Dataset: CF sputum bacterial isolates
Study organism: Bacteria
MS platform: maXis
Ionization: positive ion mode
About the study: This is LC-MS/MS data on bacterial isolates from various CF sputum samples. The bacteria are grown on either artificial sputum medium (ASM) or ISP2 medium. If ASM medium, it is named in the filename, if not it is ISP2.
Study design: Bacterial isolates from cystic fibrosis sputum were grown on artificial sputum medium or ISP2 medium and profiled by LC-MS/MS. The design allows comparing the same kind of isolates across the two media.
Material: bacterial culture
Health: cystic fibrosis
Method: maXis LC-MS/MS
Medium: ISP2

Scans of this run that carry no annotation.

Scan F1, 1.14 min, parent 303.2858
301.0477  55 / 245.1171  76 / 237.9837  56 / 235.0097  55 / 188.0678  76 / 186.8667  56 / 175.0782  47 / 120.0773  77 / 118.0583  46 / 113.0509  100

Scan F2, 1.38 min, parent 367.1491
339.2215  59 / 276.1340  54 / 264.9007  48 / 248.0916  50 / 230.1031  49 / 188.0665  100 / 170.0032  58 / 168.0734  54 / 156.0720  74 / 130.0588  50

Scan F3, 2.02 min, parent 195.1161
176.9817  66 / 173.0389  49 / 171.0446  100 / 156.9508  50 / 153.0284  85 / 149.1025  55 / 148.9665  64 / 128.9816  44 / 120.0818  47 / 120.0448  51

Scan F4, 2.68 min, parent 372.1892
321.0699  27 / 309.3863  23 / 291.1588  100 / 282.7892  24 / 260.0433  24 / 230.1340  21 / 157.1076  22 / 142.0833  23 / 131.1237  22 / 104.0385  21

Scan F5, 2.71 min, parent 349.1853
347.1704  62 / 343.1562  67 / 333.8734  61 / 286.1686  61 / 273.2095  56 / 256.1855  59 / 254.1134  61 / 229.1604  100 / 174.0087  55 / 171.0738  54

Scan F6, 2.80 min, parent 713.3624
713.3540  100 / 683.2014  36 / 656.6265  32 / 624.8016  34 / 523.7977  31 / 520.7741  33 / 399.1889  37 / 321.1133  33 / 229.1087  35 / 211.1415  33

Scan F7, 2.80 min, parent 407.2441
333.2005  55 / 327.1451  55 / 315.1587  52 / 307.1258  57 / 259.1529  52 / 245.1115  91 / 198.1027  53 / 171.0812  54 / 143.1137  100 / 102.0510  59

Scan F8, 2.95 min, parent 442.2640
434.6991  53 / 431.2010  53 / 357.1756  65 / 336.1880  100 / 326.1132  53 / 325.1546  72 / 317.1291  60 / 297.2039  54 / 185.1625  83 / 129.0966  92

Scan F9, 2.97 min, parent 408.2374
406.1440  43 / 380.9427  43 / 374.7126  46 / 352.6895  43 / 352.1999  100 / 272.0924  45 / 198.0890  46 / 173.1304  43 / 165.0487  45 / 112.0777  79

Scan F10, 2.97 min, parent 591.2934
589.2715  42 / 508.2609  48 / 498.2634  45 / 469.2674  100 / 466.7195  44 / 344.1666  45 / 311.0789  45 / 303.1020  42 / 274.1144  42 / 254.1608  43

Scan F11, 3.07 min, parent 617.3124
615.2701  62 / 615.2292  65 / 473.9070  49 / 461.2291  46 / 408.1869  100 / 370.1814  46 / 315.1376  48 / 228.1370  51 / 187.1469  48 / 136.0681  52

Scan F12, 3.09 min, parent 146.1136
144.0799  100 / 123.9562  42

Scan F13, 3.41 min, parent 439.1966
439.1982  36 / 384.6950  36 / 343.1705  38 / 306.8611  35 / 294.7022  42 / 292.0476  34 / 291.0643  46 / 265.0838  100 / 182.0355  33 / 157.0993  57

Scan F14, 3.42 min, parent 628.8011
561.2072  55 / 548.2789  100 / 533.7347  49 / 413.2433  45 / 399.3243  52 / 396.2192  62 / 393.1936  50 / 290.1862  53 / 218.0901  54 / 182.0838  50

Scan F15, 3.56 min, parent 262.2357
209.0363  36 / 200.1940  100 / 185.9918  37 / 164.9999  39 / 150.9617  28 / 125.0551  30 / 107.0636  36 / 102.9413  29 / 102.0848  76 / 99.8997  31

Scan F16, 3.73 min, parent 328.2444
328.2431  100 / 304.9057  36 / 290.1061  30 / 287.1182  35 / 217.0952  33 / 198.9131  46 / 177.0821  35 / 174.9888  38 / 163.9437  39 / 67.0049  34

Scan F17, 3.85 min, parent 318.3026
316.3261  48 / 274.2761  32 / 270.2775  28 / 258.9251  33 / 257.2797  28 / 257.2622  30 / 256.2613  100 / 232.2428  28 / 186.1199  26 / 138.1201  28

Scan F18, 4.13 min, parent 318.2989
279.0310  18 / 256.2905  23 / 256.2592  100 / 254.0274  15 / 239.0345  17 / 192.0231  15 / 173.0204  15 / 167.1384  20 / 159.9207  14 / 74.0903  17

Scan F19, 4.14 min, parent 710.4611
624.3297  26 / 464.7912  25 / 438.1934  56 / 437.1927  100 / 436.7303  29 / 411.0622  31 / 385.3352  23 / 372.1057  26 / 296.2377  24 / 222.1250  25

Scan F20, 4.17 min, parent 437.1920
437.1897  100 / 400.0602  41 / 370.9706  32 / 370.1472  41 / 340.8598  31 / 258.9471  33 / 233.1924  30 / 192.0700  26 / 181.0864  34 / 97.9860  33

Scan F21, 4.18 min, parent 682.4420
605.3373  33 / 573.1281  43 / 567.2894  38 / 546.8310  33 / 520.7881  31 / 438.1942  70 / 437.1876  100 / 410.3243  30 / 399.2527  40 / 396.1738  36

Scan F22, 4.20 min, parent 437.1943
437.1926  100 / 421.1916  23 / 375.1859  22 / 352.1100  32 / 306.1816  21 / 303.1212  25 / 173.0045  25 / 143.1142  27 / 140.0084  25 / 107.0759  24

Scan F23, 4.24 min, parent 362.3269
301.2945  62 / 300.2888  100 / 292.9731  46 / 279.1473  45 / 250.0980  38 / 247.9317  38 / 237.0761  42 / 163.0710  44 / 156.0769  47 / 107.0740  37

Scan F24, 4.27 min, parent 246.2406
246.2379  100 / 244.1994  49 / 230.9226  37 / 228.2326  47 / 202.2120  73 / 193.0448  33 / 186.1198  40 / 169.2052  33 / 106.0772  46 / 102.0854  71

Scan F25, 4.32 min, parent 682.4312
679.8145  5 / 679.7159  5 / 545.2356  5 / 440.2186  5 / 439.1957  17 / 438.1947  28 / 437.1893  100 / 422.2496  5 / 268.0766  6 / 264.9261  4

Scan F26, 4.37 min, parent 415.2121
372.2368  18 / 331.1706  22 / 231.2070  21 / 169.0604  23 / 165.1204  24 / 119.0796  100 / 119.0420  19 / 108.0812  18 / 100.9067  20 / 95.0774  19

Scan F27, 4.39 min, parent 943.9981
943.9904  100 / 921.5206  58 / 817.8348  40 / 813.7151  44 / 806.5291  45 / 745.1401  40 / 591.2939  46 / 577.0271  55 / 565.3256  37 / 437.1968  57

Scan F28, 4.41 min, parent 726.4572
679.2137  8 / 549.0569  10 / 439.1979  11 / 438.1822  23 / 437.1914  49 / 415.2435  9 / 313.2512  19 / 312.2470  100 / 252.1346  10 / 185.0814  8

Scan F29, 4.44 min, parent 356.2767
356.2728  100 / 339.2123  17 / 338.0810  22 / 330.9961  18 / 318.1894  20 / 296.8816  24 / 279.9421  21 / 190.9987  20 / 151.9975  22 / 99.0365  17

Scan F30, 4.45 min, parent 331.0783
331.0784  42 / 315.0468  56 / 272.2550  100 / 271.2754  18 / 228.2279  91 / 214.9195  18 / 212.2328  21 / 184.1965  30 / 146.1120  31 / 132.0973  20

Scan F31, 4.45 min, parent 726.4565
595.7468  15 / 474.9426  14 / 454.1720  15 / 438.1892  19 / 437.1929  100 / 322.1123  18 / 316.9874  16 / 312.2522  22 / 218.1163  17 / 175.0176  15

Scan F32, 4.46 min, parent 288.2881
288.2871  96 / 270.2981  31 / 270.1791  31 / 253.1247  31 / 249.0829  30 / 200.2032  36 / 199.0057  30 / 169.0798  30 / 148.9422  30 / 106.0790  100

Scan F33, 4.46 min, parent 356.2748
356.2756  100 / 297.1083  30 / 296.9986  35 / 287.8908  25 / 223.8603  32 / 222.0896  37 / 177.9251  30 / 129.8870  28 / 118.0843  29 / 117.0272  34

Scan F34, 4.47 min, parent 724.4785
567.8301  38 / 516.1451  35 / 438.1939  35 / 437.1906  100 / 433.1995  40 / 403.2024  30 / 333.0629  29 / 308.0544  33 / 238.9301  29 / 226.9608  34

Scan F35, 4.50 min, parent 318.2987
318.2995  24 / 300.2819  26 / 257.2610  61 / 256.2590  100 / 254.2939  21 / 212.2339  16 / 198.9354  16 / 146.1103  27 / 106.0781  15 / 102.0826  37

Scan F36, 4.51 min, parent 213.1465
211.0827  65 / 194.0726  53 / 193.0711  62 / 187.1116  28 / 169.0750  100 / 167.0561  48 / 152.1154  30 / 123.9386  27 / 110.9682  29 / 91.0467  29

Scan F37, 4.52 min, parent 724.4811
515.1689  14 / 471.1567  15 / 438.1965  43 / 437.1912  100 / 413.3121  15 / 377.2006  16 / 368.2244  14 / 354.2228  13 / 261.1030  14 / 256.8894  16

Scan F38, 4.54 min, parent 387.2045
387.1989  51 / 369.1898  58 / 356.4016  32 / 352.1804  70 / 351.1837  85 / 328.3174  52 / 287.1137  100 / 269.1052  60 / 241.0999  41 / 136.8600  37

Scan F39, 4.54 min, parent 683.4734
521.3011  13 / 456.2905  14 / 450.9471  14 / 437.1958  28 / 371.2120  15 / 354.2352  34 / 353.2278  100 / 297.2350  13 / 167.0637  15 / 152.1129  14

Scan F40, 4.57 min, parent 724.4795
665.1992  11 / 518.1808  14 / 508.1799  12 / 478.8402  12 / 453.1736  12 / 439.2077  21 / 438.1956  20 / 437.1892  100 / 358.2107  13 / 179.0201  13

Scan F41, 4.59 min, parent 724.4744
722.3272  12 / 603.7426  11 / 485.2788  11 / 438.1964  39 / 437.1924  100 / 377.3048  11 / 310.2629  16 / 307.1783  10 / 263.9397  11 / 243.9411  10

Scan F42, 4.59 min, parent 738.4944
587.3083  21 / 569.2719  24 / 555.2889  21 / 555.1904  20 / 458.9249  25 / 438.2657  33 / 438.1952  81 / 437.1874  100 / 407.8897  21 / 319.1236  28

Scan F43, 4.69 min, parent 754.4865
735.4161  32 / 667.1959  26 / 545.0917  29 / 473.1707  26 / 438.2332  27 / 437.1885  100 / 357.1190  29 / 340.2798  96 / 215.1382  26 / 133.0922  27

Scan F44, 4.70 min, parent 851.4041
835.8314  20 / 808.9879  28 / 708.3546  20 / 486.8670  23 / 439.1971  22 / 438.1931  64 / 437.1908  100 / 352.9660  20 / 271.9381  23 / 107.9632  22

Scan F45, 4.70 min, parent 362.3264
362.3275  66 / 309.2113  39 / 301.3017  57 / 300.2873  100 / 256.2574  70 / 227.0298  41 / 198.8963  42 / 177.0716  41 / 156.0745  42 / 145.0465  45

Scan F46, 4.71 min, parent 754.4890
579.8209  14 / 570.4406  14 / 437.1858  26 / 424.7193  15 / 342.3199  14 / 340.2786  100 / 244.0966  14 / 235.1105  14 / 213.1326  15 / 54.8953  15

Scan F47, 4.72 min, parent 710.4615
627.0261  4 / 439.1896  8 / 438.1956  30 / 437.1897  100 / 437.0291  4 / 359.0504  4 / 349.1891  4 / 296.2569  11 / 159.0009  5 / 147.0684  4

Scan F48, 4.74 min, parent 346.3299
328.3188  18 / 285.2910  17 / 284.2924  100 / 242.2469  32 / 240.2675  20 / 211.1961  16 / 194.0739  16 / 176.1747  16 / 147.1069  17 / 121.1062  18

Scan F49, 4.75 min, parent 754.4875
683.2992  35 / 633.9194  27 / 438.1900  30 / 437.1895  67 / 405.3013  36 / 341.2772  56 / 340.2801  100 / 333.3671  30 / 261.1442  32 / 229.1505  32

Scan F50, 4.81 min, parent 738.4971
594.7960  7 / 536.8189  8 / 457.2516  7 / 439.1940  22 / 438.1950  32 / 437.8828  8 / 437.1903  100 / 436.2523  11 / 412.1400  7 / 239.8135  10

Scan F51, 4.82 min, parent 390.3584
370.2009  36 / 328.3167  100 / 308.8720  35 / 295.9365  43 / 284.2930  60 / 273.9299  38 / 256.2536  60 / 210.9452  37 / 158.9209  38 / 149.0190  33

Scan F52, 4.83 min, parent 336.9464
335.2122  79 / 334.2948  87 / 312.0515  74 / 307.1331  79 / 261.9815  100 / 228.2274  74 / 203.0480  71 / 151.0645  95 / 144.0728  80 / 120.9839  95

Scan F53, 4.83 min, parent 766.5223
676.0911  50 / 588.7125  43 / 579.7632  39 / 474.9518  40 / 453.1512  54 / 448.1674  45 / 437.1891  100 / 353.2313  45 / 283.8339  39 / 163.0304  43

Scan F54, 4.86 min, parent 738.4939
693.7515  11 / 614.4116  10 / 537.8283  12 / 504.9598  11 / 438.1958  36 / 437.2415  11 / 437.1899  100 / 416.9885  11 / 393.3906  11 / 243.9564  12

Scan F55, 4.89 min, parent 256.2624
256.2589  100 / 254.1891  10 / 251.0521  10 / 240.2818  10 / 229.0696  13 / 212.8884  14 / 202.2109  13 / 200.1945  10 / 187.1006  11 / 180.9445  11

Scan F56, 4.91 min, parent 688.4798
625.2743  18 / 575.8986  18 / 438.1921  18 / 437.1979  28 / 376.2003  23 / 324.9108  20 / 296.2546  22 / 275.2777  23 / 274.2697  100 / 156.9729  25

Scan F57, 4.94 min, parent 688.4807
686.9716  5 / 509.0095  4 / 462.2166  4 / 437.1874  10 / 296.2498  11 / 275.2750  17 / 274.2706  100 / 239.9642  5 / 166.1622  5 / 77.9043  4

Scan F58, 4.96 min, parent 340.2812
340.2801  100 / 296.2819  26 / 280.1351  20 / 264.9068  21 / 256.2676  30 / 247.1270  21 / 236.2249  22 / 157.0900  28 / 135.1151  19 / 120.9771  22

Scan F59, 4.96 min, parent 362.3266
362.3233  26 / 344.3134  14 / 301.2890  23 / 300.2865  100 / 257.2660  16 / 256.2586  63 / 212.2422  12 / 132.0951  14 / 123.1158  11 / 81.8968  11

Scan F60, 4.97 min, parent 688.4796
624.3738  7 / 506.8974  6 / 431.1596  6 / 368.3103  6 / 297.2545  6 / 296.2496  16 / 275.2755  17 / 274.2706  100 / 192.9476  6 / 71.1015  7
